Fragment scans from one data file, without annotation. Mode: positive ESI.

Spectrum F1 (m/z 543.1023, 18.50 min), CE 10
mz | Abundance
--- | ---
367.0688 | 100
543.1021 | 9
367.1152 | 5
178.2280 | 4

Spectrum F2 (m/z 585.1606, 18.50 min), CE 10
mz | Abundance
--- | ---
525.1285 | 100
544.1042 | 12
368.0706 | 10
543.1384 | 6
572.8690 | 6
324.9954 | 6
456.5236 | 6
100.0951 | 5
373.7102 | 5
449.4761 | 5
260.0235 | 4
66.0050 | 4
260.1872 | 4
62.9323 | 3

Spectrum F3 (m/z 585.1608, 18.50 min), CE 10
mz | Abundance
--- | ---
525.1281 | 100
585.1564 | 10
178.2263 | 7
368.0715 | 6
373.0767 | 5
185.2006 | 5
367.0666 | 5
458.5524 | 5
543.1384 | 5
544.1015 | 5
367.1067 | 4
395.8813 | 4
53.0527 | 4
404.9405 | 4

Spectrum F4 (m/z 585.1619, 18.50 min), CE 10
mz | Abundance
--- | ---
525.1284 | 100
585.1622 | 8
436.1304 | 5
330.0306 | 4
468.3989 | 4
525.3298 | 4
191.1950 | 4
573.9423 | 4
103.9374 | 4
479.7467 | 4
124.0176 | 4
305.1625 | 4
512.7247 | 4
262.1325 | 4

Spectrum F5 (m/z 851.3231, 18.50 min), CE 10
mz | Abundance
--- | ---
445.1385 | 100
675.2914 | 60
499.2592 | 36
463.1496 | 22
851.3224 | 9
463.1140 | 6
67.9828 | 5
518.0185 | 5
597.3108 | 5
593.0146 | 4
148.1487 | 4
266.1963 | 4
452.9934 | 4
151.1560 | 4

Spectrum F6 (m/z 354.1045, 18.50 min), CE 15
mz | Abundance
--- | ---
310.1145 | 100
354.1044 | 60
331.1420 | 27
328.1242 | 25
243.0724 | 23
313.1322 | 19
308.9000 | 12
331.9150 | 10
261.0828 | 9
297.2080 | 5
336.1814 | 5
274.1129 | 5
182.2003 | 5
226.9646 | 4

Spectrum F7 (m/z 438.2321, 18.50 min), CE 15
mz | Abundance
--- | ---
438.2317 | 100
317.2119 | 5
299.2011 | 5
239.1496 | 4
365.0888 | 3
262.1518 | 3
373.2224 | 3
364.1039 | 3
64.0717 | 3
394.7563 | 3
77.9703 | 3
266.2980 | 3
426.9835 | 3
153.1481 | 3

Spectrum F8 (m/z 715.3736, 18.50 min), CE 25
mz | Abundance
--- | ---
715.3727 | 100
657.3683 | 3
331.0934 | 3
205.2626 | 2
410.3860 | 2
268.0269 | 2
358.9425 | 2
664.7902 | 2
107.1059 | 2
186.0725 | 2
448.7875 | 2
58.9383 | 2
165.1739 | 2
491.1422 | 2

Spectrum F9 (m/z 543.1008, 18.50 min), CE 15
mz | Abundance
--- | ---
367.0685 | 100
367.1146 | 8
543.1031 | 3

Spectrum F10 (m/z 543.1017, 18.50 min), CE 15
mz | Abundance
--- | ---
367.0688 | 100
367.1127 | 19
256.9860 | 6
483.1474 | 4
367.1517 | 3

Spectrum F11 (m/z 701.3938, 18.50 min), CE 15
mz | Abundance
--- | ---
701.3928 | 100
183.0427 | 7
337.6884 | 7
673.2726 | 7
435.1255 | 7
276.8497 | 6
199.8180 | 6
421.0837 | 6
109.9627 | 6
404.0927 | 6
420.1861 | 6
441.0239 | 6
320.8762 | 5
608.2155 | 5

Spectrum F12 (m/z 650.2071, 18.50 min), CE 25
mz | Abundance
--- | ---
474.1742 | 100
317.0697 | 12
650.2084 | 8
112.1121 | 4
293.0697 | 3

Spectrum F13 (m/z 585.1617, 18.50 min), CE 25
mz | Abundance
--- | ---
367.1062 | 100
349.0955 | 40
385.1170 | 11
368.0707 | 10
525.1272 | 7
367.0676 | 6
390.1222 | 5
111.8644 | 3
234.2613 | 3

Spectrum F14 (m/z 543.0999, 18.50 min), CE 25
mz | Abundance
--- | ---
367.0687 | 100
367.1143 | 8
214.9646 | 8
256.9863 | 8
178.2275 | 7
441.1246 | 5

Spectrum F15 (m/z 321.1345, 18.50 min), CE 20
mz | Abundance
--- | ---
321.1323 | 100
277.0962 | 14
279.0905 | 9
233.0698 | 8
297.1004 | 4
236.0607 | 4
254.0714 | 3
280.0516 | 2
303.1417 | 2
257.0697 | 2
207.0542 | 2
259.0851 | 2
251.0806 | 2
256.9094 | 1

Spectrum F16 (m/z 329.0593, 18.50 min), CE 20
mz | Abundance
--- | ---
130.0489 | 100
107.0486 | 94
164.0361 | 58
122.0263 | 56
223.0188 | 32
88.0392 | 22
163.9819 | 13
265.0352 | 9
146.0259 | 7
200.0183 | 4
283.0466 | 4
118.0315 | 4
147.0209 | 3
288.0514 | 3

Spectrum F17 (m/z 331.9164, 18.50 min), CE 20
mz | Abundance
--- | ---
267.8715 | 100
308.9001 | 88
285.8818 | 48
290.8891 | 20
331.9161 | 17
285.1850 | 15
249.8615 | 13
248.9007 | 10
94.0321 | 10
267.1751 | 8
77.0056 | 8
290.9687 | 7
313.1797 | 7
309.0293 | 6

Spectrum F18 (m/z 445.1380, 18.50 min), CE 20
mz | Abundance
--- | ---
288.1199 | 100
287.1165 | 52
270.1092 | 38
428.1301 | 28
318.0503 | 23
336.0621 | 15
330.1308 | 14
269.1059 | 14
386.1202 | 14
402.1089 | 12
306.1310 | 10
358.1250 | 10
340.1158 | 9
418.1032 | 8

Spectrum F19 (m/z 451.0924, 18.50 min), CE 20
mz | Abundance
--- | ---
317.0703 | 100
275.0596 | 32
275.1620 | 30
293.0702 | 28
335.0806 | 24
275.1265 | 9
178.2253 | 9
391.0711 | 8
199.0218 | 5
317.0916 | 5
333.0641 | 3
275.0915 | 3
377.0150 | 3
273.1686 | 3

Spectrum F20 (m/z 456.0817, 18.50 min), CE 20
mz | Abundance
--- | ---
280.0509 | 100
236.0606 | 17
254.0720 | 13
178.2257 | 6
340.0986 | 4
280.1594 | 4
281.0640 | 3
322.0880 | 3
279.0525 | 3

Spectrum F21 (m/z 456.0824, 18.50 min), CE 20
mz | Abundance
--- | ---
280.0510 | 100
236.0607 | 19
254.0717 | 12
366.0509 | 5
281.0646 | 5
340.0978 | 4
280.1595 | 4
322.0869 | 4
350.0831 | 3
349.7667 | 3

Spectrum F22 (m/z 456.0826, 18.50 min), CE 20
mz | Abundance
--- | ---
280.0505 | 100
236.0607 | 20
254.0710 | 15
280.1600 | 6
178.2253 | 5
279.0524 | 5
281.0635 | 4
340.0971 | 4

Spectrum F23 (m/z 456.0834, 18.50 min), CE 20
mz | Abundance
--- | ---
280.0508 | 100
236.0608 | 20
254.0718 | 12
281.0629 | 5
366.0526 | 3

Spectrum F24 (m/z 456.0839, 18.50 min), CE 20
mz | Abundance
--- | ---
280.0509 | 100
236.0607 | 18
254.0718 | 9
279.0528 | 4
281.0637 | 4
340.0981 | 3

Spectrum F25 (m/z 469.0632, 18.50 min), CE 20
mz | Abundance
--- | ---
293.0321 | 100
311.0426 | 52
249.0426 | 22
293.1363 | 18
335.0425 | 13
275.1254 | 12
233.0698 | 10
178.2257 | 9
294.0400 | 8
293.1725 | 5
311.1169 | 5
293.1032 | 4
307.0470 | 4
451.1568 | 4

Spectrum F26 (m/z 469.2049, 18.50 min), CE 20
mz | Abundance
--- | ---
293.1721 | 100
469.2037 | 20
197.0809 | 12
293.1365 | 6
178.2260 | 5
275.1250 | 4
427.1714 | 4

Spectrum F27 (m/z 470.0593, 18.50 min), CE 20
mz | Abundance
--- | ---
336.0408 | 100
294.0295 | 38
308.0456 | 31
354.0522 | 26
470.0624 | 14
312.0408 | 12
360.0424 | 8
189.0146 | 7
385.0444 | 6
294.1408 | 6
404.6731 | 6
420.7402 | 6
346.0574 | 6
452.2000 | 5

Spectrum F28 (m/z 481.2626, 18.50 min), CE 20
mz | Abundance
--- | ---
481.2622 | 100
305.1361 | 11
303.1705 | 6
305.1739 | 6
356.1345 | 6
277.0916 | 5
180.1019 | 5
305.1025 | 5
365.0659 | 4
323.0775 | 4
434.8650 | 4
450.8387 | 4
415.4415 | 4
327.0410 | 3

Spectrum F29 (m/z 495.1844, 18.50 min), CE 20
mz | Abundance
--- | ---
319.1523 | 100
495.1846 | 53
435.1150 | 4
201.0469 | 4
477.2414 | 4
355.0701 | 4

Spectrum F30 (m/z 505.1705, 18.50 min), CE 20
mz | Abundance
--- | ---
445.1381 | 100
463.1487 | 43
464.1102 | 27
446.0992 | 19
294.1416 | 17
287.1169 | 13
486.1642 | 9
197.0806 | 8
306.0882 | 7
329.1260 | 7
347.0530 | 6
198.0843 | 6
420.1256 | 5
288.0765 | 5

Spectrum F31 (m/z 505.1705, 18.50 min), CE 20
mz | Abundance
--- | ---
445.1383 | 100
463.1486 | 21
464.1109 | 20
294.1418 | 17
329.0674 | 17
287.1170 | 15
446.0996 | 14
197.0810 | 9
198.0846 | 7
427.1274 | 5
157.1846 | 4
260.7343 | 4
142.0524 | 4
420.1267 | 4

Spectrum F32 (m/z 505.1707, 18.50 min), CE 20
mz | Abundance
--- | ---
445.1386 | 100
464.1117 | 72
446.0988 | 50
463.1505 | 16
288.0782 | 16
294.1425 | 13
287.1174 | 13
402.1105 | 12
306.0879 | 11
269.1065 | 8
197.0814 | 8
427.1274 | 8
348.0977 | 6
121.8641 | 5

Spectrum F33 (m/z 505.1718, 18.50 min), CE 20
mz | Abundance
--- | ---
445.1392 | 100
464.1117 | 28
446.0987 | 23
463.1517 | 20
287.1177 | 13
294.1431 | 12
288.0784 | 9
306.0880 | 7
427.1272 | 7
329.0680 | 6
197.0814 | 5
269.1073 | 5
420.1247 | 5
418.1038 | 5

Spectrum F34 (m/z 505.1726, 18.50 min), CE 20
mz | Abundance
--- | ---
445.1390 | 100
446.0995 | 49
464.1107 | 49
463.1509 | 16
288.0774 | 13
294.1423 | 11
306.0880 | 10
287.1174 | 10
427.1276 | 8
197.0811 | 8
402.1089 | 8
465.1073 | 6
420.1219 | 6
293.1396 | 5

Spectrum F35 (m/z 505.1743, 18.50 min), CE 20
mz | Abundance
--- | ---
445.1384 | 100
464.1109 | 85
446.0988 | 70
288.0768 | 26
306.0878 | 18
463.1494 | 16
294.1425 | 15
197.0811 | 15
402.1104 | 15
178.2284 | 13
287.1168 | 12
420.1222 | 10
293.1387 | 8
198.0845 | 7

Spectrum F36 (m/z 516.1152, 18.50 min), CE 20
mz | Abundance
--- | ---
280.0504 | 100
236.0603 | 15
340.0826 | 11
254.0714 | 5
456.0832 | 5
117.0850 | 5
294.0296 | 4
235.0628 | 4
279.0519 | 4
278.1019 | 3

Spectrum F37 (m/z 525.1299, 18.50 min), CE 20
mz | Abundance
--- | ---
367.1067 | 100
349.0956 | 28
385.1177 | 9
349.2003 | 6
525.1302 | 6
465.1066 | 5
390.1228 | 4
284.8910 | 3
290.7391 | 3
56.0176 | 3
241.2159 | 3
240.9316 | 3
157.8993 | 3
121.8993 | 3

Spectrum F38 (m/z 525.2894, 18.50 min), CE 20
mz | Abundance
--- | ---
525.2899 | 100
367.1081 | 20
349.1002 | 6
468.8024 | 4
385.1186 | 4
274.8671 | 4
294.2607 | 4
485.2202 | 3
87.9401 | 3
90.1198 | 2
63.0530 | 2

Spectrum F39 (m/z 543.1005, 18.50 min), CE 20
mz | Abundance
--- | ---
367.0685 | 100
256.9860 | 6
367.1141 | 5
483.1468 | 3

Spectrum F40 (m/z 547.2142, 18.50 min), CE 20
mz | Abundance
--- | ---
371.0789 | 100
293.1385 | 96
389.0887 | 93
197.0811 | 69
185.0809 | 16
178.2276 | 10
487.0893 | 9
61.0396 | 9
443.0995 | 6
371.1834 | 6
261.1104 | 5
442.1280 | 4
293.0864 | 4
127.0751 | 4

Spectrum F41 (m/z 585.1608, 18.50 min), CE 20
mz | Abundance
--- | ---
367.1065 | 100
525.1277 | 49
349.0959 | 35
368.0715 | 23
385.1167 | 12
178.2289 | 8
456.0565 | 5
367.0662 | 5
390.1223 | 5
116.0166 | 5
344.0950 | 5
427.0426 | 5
171.9764 | 5
188.8554 | 4

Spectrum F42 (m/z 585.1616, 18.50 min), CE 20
mz | Abundance
--- | ---
367.1068 | 100
525.1284 | 46
349.0959 | 30
368.0699 | 16
385.1180 | 9
367.0674 | 8
543.1343 | 5
356.1992 | 5
199.9223 | 5
157.0314 | 5
520.7969 | 4
290.7630 | 4
94.0267 | 4
141.8268 | 4

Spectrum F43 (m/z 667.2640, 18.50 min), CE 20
mz | Abundance
--- | ---
445.1385 | 100
463.1490 | 19
287.1169 | 9
427.1280 | 6
329.1277 | 3
385.1182 | 3

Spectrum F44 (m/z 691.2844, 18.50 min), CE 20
mz | Abundance
--- | ---
445.1383 | 100
463.1505 | 17
497.2415 | 11
443.1015 | 5
427.1290 | 4
303.0708 | 4
522.1270 | 4
618.0385 | 4
144.1018 | 4
647.2547 | 4
356.3692 | 4
521.7546 | 4
626.8528 | 4
633.6748 | 4

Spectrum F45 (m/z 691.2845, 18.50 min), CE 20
mz | Abundance
--- | ---
445.1382 | 100
463.1476 | 18
497.2430 | 10
461.1106 | 7
427.1286 | 6
515.2534 | 5
287.1167 | 4
170.9454 | 4
76.8759 | 4
643.0363 | 4
275.2375 | 4
337.0345 | 4
461.9652 | 4
462.9321 | 4

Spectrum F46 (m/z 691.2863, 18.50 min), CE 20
mz | Abundance
--- | ---
445.1389 | 100
463.1495 | 16
497.2433 | 12
329.1275 | 4
427.1288 | 4
62.0036 | 4
380.0045 | 4
443.1011 | 3
487.4894 | 3
178.9675 | 3
406.9924 | 3
301.8479 | 3
566.2370 | 3
267.9103 | 3

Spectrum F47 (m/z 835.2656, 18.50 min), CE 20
mz | Abundance
--- | ---
483.2053 | 100
429.1665 | 10
437.1146 | 6
445.1384 | 5
781.5397 | 4
347.0801 | 4
245.1157 | 4
719.0099 | 4
352.9510 | 4
710.1510 | 4
357.1013 | 4
370.1841 | 4
527.5900 | 4
52.0627 | 4

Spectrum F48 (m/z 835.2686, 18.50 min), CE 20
mz | Abundance
--- | ---
483.2053 | 100
267.0975 | 8
429.1689 | 7
604.5674 | 7
482.2574 | 6
730.2699 | 6
98.1338 | 6
445.1402 | 6
437.2969 | 6
320.1754 | 6
762.5753 | 6
139.8922 | 6
829.5772 | 5
805.9631 | 5

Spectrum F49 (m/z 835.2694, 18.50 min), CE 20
mz | Abundance
--- | ---
483.2056 | 100
267.0968 | 5
437.1124 | 5
445.1387 | 5
779.1677 | 5
672.0858 | 4
353.4363 | 4
795.6877 | 4
463.0778 | 4
465.4052 | 4
243.9592 | 4
249.9489 | 4
725.3246 | 4
675.9168 | 4

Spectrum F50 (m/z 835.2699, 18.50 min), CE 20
mz | Abundance
--- | ---
483.2057 | 100
347.0809 | 7
419.1022 | 7
445.1396 | 7
429.1659 | 7
357.1022 | 6
245.1145 | 6
755.3356 | 5
437.1139 | 5
230.8773 | 5
694.2690 | 4
631.0283 | 4
703.6791 | 4
608.0868 | 4

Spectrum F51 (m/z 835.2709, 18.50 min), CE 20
mz | Abundance
--- | ---
483.2050 | 100
429.1710 | 12
832.5790 | 5
419.0991 | 5
185.9156 | 5
289.7767 | 5
707.5803 | 5
783.9485 | 4
818.4762 | 4
194.1267 | 4
608.3098 | 4
666.4601 | 4
576.6146 | 4
689.4794 | 4

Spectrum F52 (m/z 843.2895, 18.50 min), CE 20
mz | Abundance
--- | ---
445.1382 | 100
463.1491 | 22
427.9325 | 4
287.1172 | 4
755.1527 | 4
800.2720 | 4
836.5446 | 3
605.1055 | 3
729.4768 | 3
157.8195 | 3
377.0905 | 3
553.7590 | 3
745.7568 | 3
479.7484 | 3

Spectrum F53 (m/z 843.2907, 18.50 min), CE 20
mz | Abundance
--- | ---
445.1381 | 100
463.1496 | 12
267.0975 | 8
238.2732 | 7
68.0545 | 7
754.7798 | 7
252.0531 | 7
50.9401 | 7
742.8048 | 7
210.1947 | 7
459.2076 | 7
115.9437 | 7
229.9384 | 7
408.0889 | 6

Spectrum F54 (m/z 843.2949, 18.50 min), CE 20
mz | Abundance
--- | ---
445.1381 | 100
463.1475 | 20
178.2281 | 14
626.1281 | 4
682.3500 | 4
632.7758 | 4
701.3421 | 4
545.4313 | 4
715.0129 | 4
188.9185 | 4
329.3266 | 4
420.8268 | 4
80.0311 | 4
287.1163 | 4

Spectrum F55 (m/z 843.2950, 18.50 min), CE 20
mz | Abundance
--- | ---
445.1382 | 100
463.1487 | 28
287.1158 | 3

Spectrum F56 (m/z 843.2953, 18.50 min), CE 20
mz | Abundance
--- | ---
445.1381 | 100
463.1488 | 18

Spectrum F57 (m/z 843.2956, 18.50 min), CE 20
mz | Abundance
--- | ---
445.1382 | 100
463.1494 | 14
253.0958 | 3
572.8054 | 3

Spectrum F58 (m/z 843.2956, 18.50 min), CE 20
mz | Abundance
--- | ---
445.1392 | 100
463.1500 | 18

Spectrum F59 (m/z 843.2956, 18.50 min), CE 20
mz | Abundance
--- | ---
445.1390 | 100
463.1504 | 12

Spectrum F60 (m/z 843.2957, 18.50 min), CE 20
mz | Abundance
--- | ---
445.1384 | 100
463.1490 | 20

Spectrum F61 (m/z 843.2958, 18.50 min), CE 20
mz | Abundance
--- | ---
445.1385 | 100
463.1494 | 44
486.1644 | 10

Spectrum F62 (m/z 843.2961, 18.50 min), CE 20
mz | Abundance
--- | ---
445.1383 | 100
463.1497 | 17
178.2147 | 7
202.9694 | 6
408.4639 | 5
56.9490 | 5
716.0677 | 5
705.5127 | 5
152.8499 | 5
90.9957 | 4
531.5131 | 3
206.1563 | 3

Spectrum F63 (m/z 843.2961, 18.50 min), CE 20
mz | Abundance
--- | ---
445.1386 | 100
463.1492 | 16
444.0161 | 6
545.5368 | 5
606.6308 | 5
216.0252 | 5
354.2419 | 5
647.0212 | 5
817.4714 | 4
272.7967 | 4
139.8547 | 4
737.6987 | 4
447.1554 | 4
204.0692 | 4

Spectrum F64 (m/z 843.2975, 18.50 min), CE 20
mz | Abundance
--- | ---
445.1384 | 100
463.1489 | 15
84.1162 | 6
269.7883 | 6
786.1855 | 6
268.7668 | 6
89.0073 | 6
574.1658 | 6
300.8790 | 5
260.2180 | 5
673.2745 | 5
529.6194 | 5
162.9448 | 5
671.7184 | 5

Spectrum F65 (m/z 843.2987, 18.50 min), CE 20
mz | Abundance
--- | ---
445.1384 | 100
463.1494 | 17
685.9423 | 7
564.6107 | 5
144.0824 | 5
338.0632 | 5
754.8580 | 4

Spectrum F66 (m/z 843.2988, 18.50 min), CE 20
mz | Abundance
--- | ---
445.1391 | 100
463.1494 | 19

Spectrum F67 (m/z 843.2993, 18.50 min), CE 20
mz | Abundance
--- | ---
445.1389 | 100
463.1498 | 19
427.1293 | 5
130.1176 | 4
262.2312 | 4
769.1700 | 4
491.2303 | 4
394.4820 | 4
413.8437 | 4
104.9083 | 3
188.8694 | 3
54.0788 | 3
98.1135 | 3
146.0788 | 3

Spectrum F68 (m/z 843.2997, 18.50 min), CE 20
mz | Abundance
--- | ---
445.1394 | 100
463.1497 | 25
778.2504 | 5
427.1317 | 5
747.1636 | 5
310.7945 | 5
822.6274 | 4
198.2520 | 4
137.1313 | 4
217.8825 | 4
698.2307 | 4
89.9960 | 3
56.0384 | 3

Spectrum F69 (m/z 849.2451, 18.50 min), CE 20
mz | Abundance
--- | ---
497.1851 | 100
293.0697 | 45
275.0589 | 33
451.0916 | 13
391.0698 | 12
451.1554 | 9
294.9819 | 7
267.0976 | 7
719.6523 | 6
754.8929 | 6
526.5836 | 6
237.0628 | 6
504.4739 | 6
238.2149 | 6

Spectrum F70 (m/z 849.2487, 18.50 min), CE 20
mz | Abundance
--- | ---
497.1845 | 100
293.0703 | 45
275.0588 | 44
451.0899 | 20
391.0695 | 19
451.1551 | 10
267.0969 | 10
317.0693 | 9
178.2283 | 8
433.0816 | 6
361.0601 | 5
359.0095 | 4
743.1308 | 4
437.1131 | 4

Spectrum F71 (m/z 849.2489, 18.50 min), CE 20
mz | Abundance
--- | ---
497.1847 | 100
293.0699 | 52
275.0590 | 40
178.2252 | 11
451.0921 | 10
567.7886 | 5
391.0678 | 5
526.4778 | 5
361.0602 | 5
347.0095 | 4
833.2540 | 4
587.0294 | 4
645.8632 | 4
138.1133 | 4

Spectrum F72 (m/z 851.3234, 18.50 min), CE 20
mz | Abundance
--- | ---
445.1389 | 100
463.1490 | 18
499.2589 | 16
427.1285 | 9
287.1173 | 4

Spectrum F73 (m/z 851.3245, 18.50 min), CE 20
mz | Abundance
--- | ---
445.1391 | 100
463.1493 | 29
499.2595 | 19
427.1279 | 7
178.2255 | 6
287.1169 | 3

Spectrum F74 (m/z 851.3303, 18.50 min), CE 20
mz | Abundance
--- | ---
445.1392 | 100
463.1497 | 18
499.2596 | 13
427.1291 | 8

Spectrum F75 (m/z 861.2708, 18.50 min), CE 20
mz | Abundance
--- | ---
463.1110 | 100
287.0786 | 17
333.0119 | 16
419.1213 | 13
445.1025 | 7
401.1095 | 4
408.2642 | 4
727.8105 | 4
80.9501 | 4
243.2466 | 4
746.2431 | 4
760.4053 | 4
541.5704 | 4
165.0725 | 4

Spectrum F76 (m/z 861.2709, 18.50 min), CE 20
mz | Abundance
--- | ---
463.1123 | 100
333.0120 | 19
419.1223 | 17
178.2283 | 16
287.0799 | 11
718.2902 | 7
323.8794 | 6
617.0253 | 6
68.9006 | 6
250.1278 | 6
218.1263 | 6
592.4160 | 6
788.5344 | 6
514.8765 | 6

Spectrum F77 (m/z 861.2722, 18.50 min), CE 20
mz | Abundance
--- | ---
463.1118 | 100
333.0124 | 15
287.0793 | 12
419.1228 | 6
402.2580 | 5
296.8274 | 5
366.7145 | 5
206.8368 | 5
497.8615 | 5
567.9240 | 5
820.5029 | 5
252.8045 | 5
423.3718 | 4
98.0451 | 4

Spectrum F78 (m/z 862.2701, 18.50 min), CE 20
mz | Abundance
--- | ---
464.1107 | 100
446.0992 | 37
463.1118 | 25
399.1027 | 13
288.0770 | 10
287.0794 | 8
306.0875 | 6
420.1214 | 6
402.1113 | 5
333.0119 | 4
334.0155 | 4

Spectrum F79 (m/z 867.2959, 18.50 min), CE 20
mz | Abundance
--- | ---
461.1112 | 100
443.1006 | 74
178.2288 | 20
303.0899 | 20
285.0793 | 16
641.7846 | 6
204.8491 | 6
628.0839 | 6
652.7686 | 6
107.9233 | 6
592.5797 | 6
666.9753 | 6
502.7434 | 5
524.2094 | 5

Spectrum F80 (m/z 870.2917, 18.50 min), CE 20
mz | Abundance
--- | ---
464.1096 | 100
446.0988 | 58
463.1111 | 26
288.0768 | 14
306.0880 | 11
333.0121 | 7
348.0995 | 6
402.1088 | 6
420.1195 | 6
287.0785 | 5
334.0145 | 5
376.0900 | 4
163.9817 | 4
335.7155 | 4

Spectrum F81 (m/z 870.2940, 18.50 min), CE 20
mz | Abundance
--- | ---
464.1099 | 100
446.0983 | 56
463.1117 | 20
306.0870 | 13
288.0764 | 13
333.0111 | 8
420.1208 | 6
402.1071 | 5
364.0562 | 5
518.2276 | 4
348.0967 | 4
287.0791 | 4
499.3640 | 4
334.0140 | 3

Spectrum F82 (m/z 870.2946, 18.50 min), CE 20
mz | Abundance
--- | ---
464.1101 | 100
446.0985 | 54
463.1115 | 21
288.0766 | 16
306.0876 | 13
287.0790 | 8
420.1214 | 7
402.1087 | 6
333.0112 | 5
419.1191 | 5
318.0511 | 4
168.9449 | 4
418.1035 | 4
430.2535 | 4

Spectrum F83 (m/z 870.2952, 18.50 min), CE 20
mz | Abundance
--- | ---
464.1108 | 100
446.0991 | 57
463.1112 | 23
306.0876 | 12
288.0790 | 11
402.1086 | 6
178.2271 | 5
452.9141 | 5
333.0131 | 5
481.2278 | 5
108.0026 | 5
131.0820 | 5
307.7824 | 5
671.3394 | 5

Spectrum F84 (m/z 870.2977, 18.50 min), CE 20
mz | Abundance
--- | ---
464.1107 | 100
446.0991 | 40
463.1124 | 15
306.0885 | 12
288.0774 | 9
420.1220 | 7
333.0122 | 7
402.1095 | 6
287.0799 | 5
419.1211 | 5
178.2264 | 3
348.0984 | 3
334.0158 | 3

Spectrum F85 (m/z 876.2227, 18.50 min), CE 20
mz | Abundance
--- | ---
524.1586 | 100
302.0326 | 23
523.1600 | 8
464.1090 | 8
478.0675 | 7
580.1420 | 7
245.1149 | 7
301.0342 | 6
153.0364 | 5
365.6765 | 5
360.3652 | 5
442.1571 | 5
443.6658 | 5
91.9722 | 5

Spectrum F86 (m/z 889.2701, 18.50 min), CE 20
mz | Abundance
--- | ---
429.1735 | 100
253.1413 | 28
483.0925 | 20
713.2372 | 7
325.0697 | 6
762.8426 | 5
237.9379 | 5
485.1018 | 5
862.2556 | 5
195.8913 | 5
633.5706 | 5
264.2768 | 4
102.9953 | 4
283.0237 | 4

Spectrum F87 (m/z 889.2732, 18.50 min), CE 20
mz | Abundance
--- | ---
429.1740 | 100
253.1418 | 19
483.0946 | 13
638.0441 | 6
463.1088 | 6
390.8918 | 6
357.1154 | 6
835.8076 | 6
244.0121 | 6
782.8823 | 6
807.1033 | 6
71.9625 | 6
70.8985 | 6
569.9095 | 6

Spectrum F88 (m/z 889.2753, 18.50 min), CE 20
mz | Abundance
--- | ---
429.1741 | 100
253.1414 | 30
483.0950 | 14
475.8313 | 7
581.8088 | 7
843.7485 | 7
502.6872 | 7
582.0865 | 7
156.8743 | 7
246.3068 | 6
424.2864 | 6
163.9904 | 4
88.1223 | 4

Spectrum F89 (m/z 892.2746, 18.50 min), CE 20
mz | Abundance
--- | ---
429.1732 | 100
253.1413 | 21
430.1763 | 19
486.0917 | 16
481.0698 | 7
755.1376 | 6
277.9987 | 5
53.9084 | 5
745.7603 | 5
335.9955 | 5
307.1360 | 5
71.0363 | 5
759.8927 | 5
208.0942 | 5

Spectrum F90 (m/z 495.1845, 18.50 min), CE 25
mz | Abundance
--- | ---
319.1524 | 100
495.1847 | 34

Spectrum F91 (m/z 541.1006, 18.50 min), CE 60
mz | Abundance
--- | ---
254.9950 | 100
273.0054 | 36
253.9877 | 33
256.0029 | 31
225.9919 | 27
304.0394 | 25
240.9790 | 16
306.0549 | 16
274.0128 | 14
322.0494 | 13
258.9897 | 13
271.9976 | 13
244.0025 | 12
276.0444 | 10

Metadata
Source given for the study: Homo sapiens
Data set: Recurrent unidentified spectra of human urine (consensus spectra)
